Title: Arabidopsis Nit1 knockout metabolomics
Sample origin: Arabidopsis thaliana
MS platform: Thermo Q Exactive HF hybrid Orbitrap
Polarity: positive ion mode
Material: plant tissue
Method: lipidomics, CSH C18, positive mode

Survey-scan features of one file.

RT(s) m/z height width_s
477 937.271 3.7e5 4
479 302.145 1.8e6 7
479 414.270 6.4e5 6
479 216.923 5.3e5 6
480 214.071 3.6e5 7
480 878.521 8.5e5 3
480 226.952 7.2e5 8
480 842.666 5.0e5 4
480 317.115 4.7e5 6
480 323.197 3.4e5 6
481 922.733 3.8e6 3
481 900.752 2.9e6 5
481 558.560 5.1e5 3
481 631.507 4.0e5 2
481 719.582 3.7e5 3
482 867.649 8.4e5 3
482 722.646 7.6e5 4
482 409.384 7.6e5 4
482 623.682 7.5e5 4
482 738.698 3.6e5 5
482 862.694 2.5e6 4
482 784.661 1.2e6 3
483 213.230 3.4e5 4
483 214.106 5.1e5 26
483 618.619 4.9e5 5
484 663.534 2.9e6 5
484 819.627 2.9e6 5
484 819.691 2.5e6 4
484 383.368 1.9e6 4
484 161.887 6.2e5 5
484 161.891 3.6e5 5
484 401.290 3.6e5 3
484 160.648 1.6e6 4
484 151.889 1.0e6 4
484 160.652 9.4e5 4
484 669.616 9.4e5 5
484 160.899 6.8e5 4
484 151.893 5.8e5 4
484 672.642 5.3e5 5
484 712.682 5.0e5 4
